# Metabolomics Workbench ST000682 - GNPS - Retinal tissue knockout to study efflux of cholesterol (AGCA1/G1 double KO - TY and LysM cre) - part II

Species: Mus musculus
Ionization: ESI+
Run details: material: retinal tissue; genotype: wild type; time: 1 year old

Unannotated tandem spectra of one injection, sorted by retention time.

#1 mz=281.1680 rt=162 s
>50%: 149.0228 / 151.0287
15-50%: 150.0265
<15%: 122.0341 / 206.0905 / 207.0895 / 235.1671

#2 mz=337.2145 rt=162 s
>50%: 59.0628
15-50%: 149.0230 / 151.0272
<15%: 150.0258 / 191.0655 / 205.0857 / 206.0877 / 207.0882 / 235.1682 / 313.1472 / 337.2120

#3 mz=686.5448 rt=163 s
>50%: 391.2847 / 669.3253 / 686.5398
15-50%: 149.0232 / 279.1594 / 531.2738 / 576.3323
<15%: 133.0856 / 167.0339 / 205.0854 / 263.1283 / 311.2942 / 353.2665 / 369.1830 / 397.1987 / 400.3772 / 613.2654 / 669.5164

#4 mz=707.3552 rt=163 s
>50%: 391.2842 / 669.3331 / 686.5419
15-50%: 149.0220 / 279.1613 / 531.2741 / 669.5154
<15%: 167.0328 / 205.0859 / 353.2704 / 369.1834 / 400.3783 / 429.2396 / 576.3339 / 613.2710 / 686.3621 / 686.4471 / 707.3634

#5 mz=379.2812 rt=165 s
>50%: 301.1399
15-50%: 325.2722 / 379.2817
<15%: 149.0227 / 279.1563

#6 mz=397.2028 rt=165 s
>50%: 301.1410 / 379.2831
15-50%: 119.0858 / 325.2749
<15%: 133.0655 / 135.0810 / 149.0245 / 263.1263 / 325.3151 / 379.2046

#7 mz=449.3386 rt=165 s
>50%: 413.2672
15-50%: 59.0627 / 449.3364
<15%: 301.1427 / 379.2852 / 391.2871

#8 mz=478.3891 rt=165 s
>50%: 88.1129 / 413.2655
15-50%: 449.3371 / 478.3903
<15%: 301.1414 / 379.2783

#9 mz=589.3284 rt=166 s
>50%: 553.2550 / 589.3266
15-50%: 59.0632 / 569.2297
<15%: 413.2663 / 419.1841

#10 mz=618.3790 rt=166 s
>50%: 589.3273
15-50%: 553.2537 / 618.3710
<15%: 88.1132 / 569.2299

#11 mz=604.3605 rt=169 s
>50%: 327.0789 / 604.3611
15-50%: 325.2743 / 326.2740
<15%: 74.0982 / 174.9914 / 233.0378 / 251.0020 / 251.0468 / 310.2317 / 327.0125 / 327.1401 / 327.1768 / 327.2370 / 327.2692 / 441.3202 / 463.3478 / 531.2787

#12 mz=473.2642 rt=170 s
>50%: 149.0233 / 466.3271
15-50%: 294.3179 / 312.3312 / 391.2823 / 448.3208
<15%: 59.0636 / 167.0353 / 279.1588 / 392.2904 / 466.4147 / 473.2713

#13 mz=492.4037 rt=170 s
>50%: 466.3318
15-50%: 102.1285 / 149.0226 / 294.3151 / 391.2822 / 473.2668
<15%: 279.1593 / 307.1048 / 312.3253 / 358.2863 / 363.1774 / 419.2391 / 423.2899 / 448.3210 / 466.4069 / 473.2418 / 473.3682 / 475.2918

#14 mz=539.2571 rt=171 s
>50%: 159.0802 / 539.2555
15-50%: 466.3336 / 483.1930
<15%: 131.0868 / 175.0180 / 184.0729 / 231.0762 / 253.1240 / 283.2646 / 294.3156 / 312.3250 / 363.1709 / 391.2873 / 448.3211 / 473.2631 / 475.2943 / 492.3448

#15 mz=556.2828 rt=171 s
>50%: 539.2557
15-50%: 159.0807
<15%: 175.0155 / 231.0796 / 253.1231 / 466.3313 / 483.1942 / 538.3917 / 539.3951 / 556.2785

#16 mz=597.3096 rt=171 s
>50%: 539.2573 / 597.3061
15-50%: 59.0631 / 159.0802
<15%: 175.0158 / 231.0755 / 253.1226 / 466.3317 / 483.1928 / 538.3835 / 556.2811 / 556.4392

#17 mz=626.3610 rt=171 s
>50%: 539.2546 / 597.3088 / 626.3580
15-50%: 88.1132
<15%: 159.0807 / 466.3325 / 483.1940 / 538.3895 / 556.2769

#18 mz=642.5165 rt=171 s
>50%: 539.2552 / 597.3086 / 626.3620
<15%: 483.1941 / 538.3835 / 556.2625 / 556.4416 / 626.4805 / 642.5111

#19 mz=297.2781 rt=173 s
>50%: 149.0233 / 150.0264
15-50%: 206.0897 / 261.1183 / 280.1637
<15%: 121.0288 / 122.0332 / 205.0870 / 247.2401 / 265.2545

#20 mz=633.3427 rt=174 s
>50%: 59.0631 / 149.0239 / 150.0259
15-50%: 102.1287 / 206.0900 / 280.1662 / 297.2854 / 435.1749 / 436.1711 / 491.2115
<15%: 88.1132 / 103.0885 / 205.0839 / 219.1461 / 297.1759 / 297.2403 / 492.3797 / 546.3013

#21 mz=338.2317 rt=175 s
>50%: 59.0615
15-50%: 60.0827
<15%: 60.0599 / 60.0669 / 101.0648 / 115.0731 / 129.0533 / 202.0483 / 321.1839

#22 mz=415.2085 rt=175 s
>50%: 311.2963 / 370.3685
15-50%: 119.0852 / 338.3465
<15%: 59.0640 / 117.0673 / 132.1420 / 135.0817 / 256.2617 / 302.1431 / 311.3336 / 338.1442 / 338.2184 / 338.2413 / 353.3287 / 353.3474 / 370.2315 / 370.2971

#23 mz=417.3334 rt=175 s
>50%: 311.2944 / 370.3671 / 415.2758
15-50%: 338.3405 / 415.2247
<15%: 119.0841 / 161.1302 / 256.2699 / 303.1511 / 335.2635 / 338.2274 / 338.2494 / 353.3346 / 353.3575 / 400.3624 / 415.1873 / 415.2023 / 417.3381

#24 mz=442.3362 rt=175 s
>50%: 311.2956 / 370.3684
15-50%: 338.2255 / 338.3359 / 415.2126 / 415.2726 / 415.2919 / 417.2510 / 425.1856 / 425.3138
<15%: 59.0545 / 173.1300 / 175.1346 / 233.1743 / 338.2525 / 353.3504 / 415.3326 / 425.3405

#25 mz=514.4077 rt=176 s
>50%: 311.2912 / 370.3661 / 415.2726 / 417.2476 / 512.4103
15-50%: 171.0263 / 327.2020 / 338.2384 / 425.1925 / 425.3046 / 442.3401 / 442.3611 / 495.4260 / 512.3258 / 514.4135
<15%: 497.3846 / 512.3614 / 512.4677

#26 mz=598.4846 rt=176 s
>50%: 370.3681 / 415.2721 / 512.4067 / 598.4885
15-50%: 59.0635 / 133.0844 / 311.2956 / 417.2728 / 425.1878 / 425.3179 / 442.3248 / 442.3429 / 512.3528 / 514.3886 / 514.4213 / 581.4554
<15%: 456.1337 / 497.4050

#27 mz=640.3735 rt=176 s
>50%: 598.3196 / 598.4949
15-50%: 370.3667
<15%: 177.1180 / 297.2800 / 311.2983 / 371.2338 / 415.2712 / 415.2904 / 417.2516 / 455.1361 / 512.3997 / 512.4317 / 512.4888 / 514.3536 / 514.4164 / 581.4684 / 598.4059

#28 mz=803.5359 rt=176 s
>50%: 413.2672
15-50%: 803.5418
<15%: 425.3099 / 598.3138 / 598.4915 / 640.3966 / 640.5158 / 640.5477

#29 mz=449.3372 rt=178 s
>50%: 413.2669
15-50%: 59.0632 / 301.1420 / 449.3389

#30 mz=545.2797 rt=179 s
>50%: 531.2759
15-50%: 229.0038 / 435.1704 / 545.2774
<15%: 119.0852 / 133.0647 / 183.0411 / 263.1273 / 307.1190 / 379.1067 / 397.2018 / 411.1842 / 413.2696 / 449.3351
